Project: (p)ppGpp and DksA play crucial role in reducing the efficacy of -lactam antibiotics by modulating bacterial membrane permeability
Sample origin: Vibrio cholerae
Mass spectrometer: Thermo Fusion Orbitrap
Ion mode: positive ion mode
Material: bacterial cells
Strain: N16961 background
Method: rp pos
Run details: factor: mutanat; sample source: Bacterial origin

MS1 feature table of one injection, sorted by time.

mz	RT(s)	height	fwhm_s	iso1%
719.487	604	2.9e4	55	-
759.447	604	2.7e4	48	39
312.197	604	1.5e4	39	-
401.410	604	1.2e4	28	-
267.033	604	1.1e4	151	-
321.206	604	1.1e4	36	-
576.385	604	9.8e3	11	-
424.246	605	3.3e4	11	-
275.201	605	2.8e4	34	-
233.154	605	2.8e4	11	-
678.507	605	2.4e4	45	-
568.566	605	2.1e4	55	-
573.907	605	1.9e4	18	57
413.266	605	1.9e4	64	-
741.525	605	1.8e4	34	-
339.251	605	1.6e4	20	-
667.431	605	1.5e4	53	-
797.530	605	1.5e4	53	-
459.328	605	9.8e3	12	-
343.188	605	9.2e3	11	-
775.421	607	2.0e4	53	-
298.347	607	2.0e4	12	-
279.232	607	1.7e4	9	-
791.481	607	1.6e4	48	-
272.204	607	1.5e4	39	-
554.372	607	1.5e4	12	-
549.415	607	1.1e4	14	-
722.488	607	1.0e4	7	108
673.480	607	9.2e3	30	-
273.242	607	8.7e3	59	-
259.190	609	2.8e4	12	-
360.324	609	2.5e4	59	-
551.894	609	2.0e4	14	69
269.211	609	1.8e4	36	-
626.636	609	1.8e4	53	-
794.518	609	1.5e4	21	-
367.246	609	1.2e4	11	-
341.266	609	9.3e3	39	-
277.215	609	9.1e3	12	-
98.984	611	1.9e4	12	-
379.282	611	1.4e4	7	-
237.221	611	1.2e4	12	-
737.985	611	1.1e4	12	-
735.474	611	8.0e3	18	-
352.248	613	2.7e4	11	-
532.358	613	1.4e4	14	-
261.185	613	1.2e4	16	-
317.211	613	1.2e4	37	-
366.373	613	1.1e4	11	-
144.138	613	9.4e3	50	-
736.513	614	3.0e4	48	36
507.867	614	2.6e4	14	66
529.881	614	2.6e4	14	63
527.403	614	1.3e4	11	-
225.185	614	1.2e4	23	-
120.981	614	9.0e3	66	-
766.560	616	3.0e4	32	57
749.534	616	2.9e4	55	52
578.523	616	2.6e4	50	-
772.519	616	2.0e4	57	-
714.510	616	1.9e4	23	51
510.345	616	1.5e4	12	82
733.558	616	9.2e3	20	-
195.174	618	2.8e4	11	-
539.262	618	2.6e4	11	-
289.216	618	1.9e4	27	-
389.112	618	1.6e4	9	-
297.082	618	1.5e4	37	-
275.237	618	1.5e4	21	-
641.628	618	1.4e4	34	-
495.441	618	1.3e4	43	-
417.139	620	3.2e4	7	-
401.167	620	2.4e4	11	-
485.854	620	2.4e4	12	-
408.309	620	2.1e4	7	-
499.269	620	2.1e4	9	-
551.504	620	2.1e4	41	46
488.332	620	1.6e4	9	-
334.298	620	1.4e4	9	-
612.593	620	1.0e4	28	-
521.457	621	3.2e4	48	35
357.261	621	2.7e4	7	-
313.235	621	2.3e4	14	-
269.211	621	2.0e4	9	-
295.225	621	2.0e4	12	-
603.535	621	1.6e4	45	-
444.405	621	1.5e4	18	-
709.479	621	1.4e4	16	-
335.279	621	1.3e4	12	-
273.185	621	1.2e4	7	-
387.152	621	1.1e4	7	-
273.221	621	1.0e4	7	-
801.436	621	8.8e3	20	-
401.288	623	3.1e4	9	-
640.624	623	2.7e4	41	-
445.314	623	2.6e4	12	-
533.366	623	2.5e4	12	-
489.340	623	2.4e4	7	-
440.358	623	2.4e4	7	-
715.452	623	1.6e4	55	-
303.196	623	1.4e4	57	-
497.279	623	1.4e4	7	-
790.431	623	1.2e4	16	-
679.510	623	1.2e4	41	-
775.549	623	1.2e4	45	-
732.517	623	1.2e4	48	-
702.468	623	1.1e4	11	-
485.287	623	1.1e4	55	-
325.177	623	1.0e4	21	-
209.190	623	9.9e3	12	-
233.190	623	9.6e3	12	-
466.319	623	9.2e3	11	-
89.060	623	8.8e3	14	-
121.017	623	8.1e3	32	-
399.347	623	7.9e3	9	-
528.411	625	3.0e4	9	-
734.471	625	2.9e4	18	-
484.385	625	2.9e4	11	-
660.490	625	2.3e4	9	-
616.463	625	2.2e4	12	-
523.656	625	2.2e4	7	-
577.393	625	2.1e4	9	-
621.419	625	2.1e4	9	-
451.805	625	2.0e4	7	-
295.227	625	1.6e4	7	-
339.290	625	1.5e4	20	-
565.567	625	1.3e4	37	-
652.456	625	1.2e4	7	-
792.574	625	1.2e4	21	-
699.595	625	8.9e3	30	-
480.309	625	8.9e3	21	-
395.241	627	3.1e4	9	-
390.285	627	2.2e4	12	-
282.279	627	2.1e4	14	-
732.554	627	1.4e4	50	-
669.447	627	1.3e4	41	-
701.993	627	1.2e4	18	-
785.463	627	1.2e4	43	-
722.167	627	1.0e4	9	-
421.329	627	9.6e3	16	-
617.513	627	8.0e3	9	-
709.982	629	1.6e4	20	-
277.217	629	1.4e4	25	-
175.985	629	8.6e3	25	-
537.535	630	3.0e4	43	37
253.216	630	1.6e4	45	-
365.266	630	1.5e4	7	-
471.416	630	1.4e4	7	-
416.373	632	3.3e4	9	-
457.436	632	3.3e4	11	-
767.686	632	3.0e4	7	-
469.329	632	2.1e4	16	-
517.421	632	2.0e4	11	-
701.493	632	1.3e4	7	-
298.347	632	1.2e4	11	-
301.216	632	8.5e3	20	-
620.437	634	3.0e4	9	-
493.314	634	1.8e4	5	-
414.431	634	1.7e4	12	-
245.051	634	1.4e4	140	-
563.465	634	1.1e4	46	-
719.471	634	1.0e4	20	-
391.754	634	9.2e3	20	-
341.200	636	3.1e4	7	-
319.224	636	2.9e4	11	-
472.397	636	2.1e4	14	-
559.517	636	1.5e4	23	-
558.509	636	8.9e3	16	-
383.314	636	7.7e3	7	-
736.542	636	6.5e3	9	-
575.490	638	3.1e4	11	35
696.472	638	3.0e4	27	82
704.457	638	2.7e4	23	51
558.463	638	1.6e4	9	-
688.987	638	1.2e4	20	-
399.205	638	1.1e4	9	-
417.216	638	1.0e4	7	-
447.251	638	1.0e4	16	-
728.589	638	9.5e3	7	-
353.266	638	8.7e3	12	-
759.574	638	7.8e3	36	-
306.277	639	3.3e4	7	-
431.155	639	3.2e4	11	-
998.649	639	3.0e4	11	-
415.183	639	2.3e4	11	-
330.210	639	1.4e4	11	-
401.167	639	1.2e4	11	-
824.522	639	1.1e4	52	-
804.538	639	9.6e3	14	-
312.326	641	2.4e4	9	-
253.216	641	2.1e4	16	-
693.455	641	1.5e4	7	-
205.195	641	8.3e3	16	-
825.560	641	6.4e3	14	-
307.190	643	3.2e4	9	-
272.258	643	3.2e4	7	-
329.172	643	2.7e4	7	-
778.523	643	1.5e4	21	-
708.473	643	1.1e4	18	77
341.266	643	9.6e3	18	-
223.064	643	7.3e3	12	-
421.223	645	2.7e4	7	-
399.242	645	1.3e4	9	-
596.509	645	8.1e3	7	-
237.221	645	7.4e3	14	-
691.452	646	2.7e4	14	50
323.219	646	1.3e4	7	-
353.719	646	8.4e3	12	-
371.709	648	2.1e4	18	-
352.739	648	1.9e4	21	64
687.979	648	1.4e4	16	-
664.271	648	1.2e4	11	-
702.448	648	9.3e3	18	-
343.734	648	9.1e3	14	-
675.475	650	2.9e4	16	76
465.249	650	2.3e4	9	-
764.417	650	2.0e4	25	53
664.706	650	1.6e4	18	47
708.455	650	1.2e4	30	-
748.442	650	1.0e4	16	-
328.321	650	8.4e3	12	-
732.467	650	8.1e3	16	-
380.222	650	6.6e3	11	-
200.201	652	2.9e4	5	-
691.951	652	2.2e4	18	-
608.429	652	2.2e4	9	-
595.586	652	1.7e4	39	-
670.080	652	1.4e4	16	-
358.701	652	8.9e3	14	-
690.944	652	7.6e3	7	-
277.216	652	7.4e3	9	-
277.265	652	7.0e3	28	-
130.159	652	6.8e3	20	-
282.279	654	3.1e4	11	-
414.321	654	2.6e4	7	-
617.427	654	2.4e4	7	-
810.557	654	2.1e4	7	-
682.455	654	2.0e4	11	79
342.726	654	1.7e4	18	-
441.321	654	1.7e4	7	-
397.295	654	1.4e4	7	-
678.509	654	1.2e4	14	-
697.492	654	8.3e3	18	-
383.316	654	7.7e3	11	-
399.272	654	7.4e3	11	-
257.136	654	6.4e3	12	-
327.252	655	9.7e3	23	-
340.394	655	8.9e3	12	-
522.460	655	6.9e3	11	-
141.164	655	6.9e3	14	-
302.767	657	3.0e4	7	-
351.251	657	7.8e3	9	-
376.174	659	3.0e4	11	-
445.171	659	2.2e4	12	-
758.569	659	1.7e4	46	-
344.226	659	1.5e4	11	-
69.070	659	1.5e4	348	-
577.510	659	1.4e4	16	-
413.221	659	1.2e4	11	-
775.549	659	1.1e4	11	-
708.517	659	9.8e3	32	-
558.509	659	9.2e3	9	-
583.442	661	3.3e4	7	29
186.004	661	2.7e4	11	-
429.198	661	2.7e4	14	-
372.293	661	2.3e4	27	-
415.183	661	1.8e4	12	-
882.570	661	1.5e4	18	-
736.842	661	1.4e4	25	-
289.216	661	1.4e4	18	-
527.659	661	1.3e4	11	-
776.573	661	1.2e4	12	-
445.247	661	1.1e4	7	-
721.832	661	1.0e4	21	-
312.262	661	9.2e3	18	-
120.980	661	7.8e3	30	-
167.107	661	7.7e3	30	-
89.060	661	7.6e3	20	-
612.557	661	7.2e3	20	-
740.535	662	2.6e4	21	-
668.656	662	2.5e4	37	44
627.467	662	2.1e4	12	-
737.500	662	1.7e4	12	-
397.172	662	1.7e4	12	-
749.534	662	1.5e4	18	52
671.495	662	1.4e4	12	-
385.725	662	1.1e4	12	-
552.496	662	9.0e3	14	-
760.452	662	7.9e3	18	-
392.288	662	6.4e3	18	-
219.174	664	3.2e4	11	-
235.206	664	3.1e4	9	-
610.540	664	2.8e4	23	40
615.496	664	2.3e4	18	43
821.529	664	1.9e4	12	-
517.409	664	9.8e3	42	-
593.514	664	9.8e3	16	-
370.251	664	9.3e3	21	-
382.441	666	1.6e4	12	-
752.521	666	1.2e4	9	-
771.516	666	1.2e4	14	-
722.166	666	1.2e4	21	-
678.471	666	1.2e4	20	-
371.709	666	1.1e4	9	-
339.289	666	1.1e4	57	-
560.471	666	1.1e4	53	-
451.426	668	2.5e4	7	-
321.315	668	2.4e4	7	-
422.295	668	2.3e4	7	-
852.747	668	1.9e4	7	-
772.584	668	1.4e4	62	-
356.235	668	1.1e4	12	-
765.465	668	1.0e4	16	-
781.528	668	9.4e3	11	-
97.101	668	6.8e3	37	-
521.345	668	6.7e3	9	-
284.295	670	3.1e4	9	-
708.473	670	2.1e4	34	-
421.794	670	1.2e4	12	-
716.963	670	7.6e3	18	-
247.206	671	3.2e4	7	-
734.533	671	2.4e4	16	41
658.441	671	1.8e4	16	-
690.277	675	2.5e4	9	-
582.582	675	2.3e4	20	38
283.203	675	1.8e4	7	-
763.594	675	9.6e3	16	-
690.300	677	2.4e4	14	-
710.984	677	2.4e4	23	-
708.974	677	2.0e4	32	-
357.740	677	1.6e4	28	-
588.501	677	1.3e4	37	-
452.519	677	1.3e4	12	-
691.732	677	1.2e4	18	-
690.709	677	8.3e3	14	-
851.576	677	7.5e3	16	-
135.117	677	7.4e3	11	-
374.715	677	7.3e3	14	-
277.180	677	6.3e3	14	-
584.437	678	3.1e4	7	-
540.411	678	3.1e4	7	-
545.366	678	2.4e4	9	-
195.174	678	8.0e3	20	-
707.490	680	3.3e4	11	42
457.314	680	3.2e4	7	-
501.340	680	3.1e4	9	-
597.521	680	3.0e4	11	34
496.385	680	2.9e4	9	-
507.270	680	2.7e4	7	-
355.282	680	2.7e4	9	-
690.289	680	2.6e4	18	-
641.482	680	2.4e4	11	-
751.518	680	2.1e4	12	-
685.509	680	1.2e4	9	-
273.221	680	1.2e4	28	-
690.316	680	1.2e4	18	-
172.751	680	1.2e4	16	-
691.283	680	1.1e4	18	-
790.586	680	9.2e3	7	-
205.195	680	6.5e3	14	-
172.753	680	6.5e3	7	-
791.434	680	5.9e3	12	-
179.070	682	2.2e4	14	-
749.515	682	2.0e4	23	-
696.368	682	1.8e4	20	-
686.704	682	1.6e4	20	-
358.241	682	1.6e4	18	-
330.307	682	1.5e4	9	-
366.727	682	1.3e4	25	-
690.731	684	2.9e4	23	-
568.567	684	2.8e4	20	43
706.501	684	2.5e4	16	31
373.717	684	1.8e4	23	-
351.251	684	1.2e4	7	-
747.565	684	1.0e4	9	-
372.218	684	8.8e3	16	-
378.335	686	2.9e4	7	-
356.316	686	1.8e4	11	-
728.465	686	1.7e4	30	50
403.738	686	1.3e4	28	-
790.431	686	1.3e4	25	-
285.221	686	1.1e4	30	-
689.405	686	9.3e3	18	-
473.336	687	8.8e3	14	-
735.191	687	7.4e3	12	-
720.554	689	2.9e4	46	48
368.425	689	2.7e4	19	26
695.463	689	2.3e4	16	43
385.178	689	2.2e4	18	-
559.891	689	1.6e4	7	-
537.878	689	1.5e4	7	-
342.726	689	1.3e4	12	-
515.865	691	1.6e4	7	-
411.188	691	1.6e4	11	-
721.832	691	1.0e4	12	-
237.221	691	8.4e3	20	-
144.138	691	6.5e3	21	-
427.303	691	6.2e3	7	-
774.527	693	2.2e4	23	55
715.001	693	2.0e4	18	-
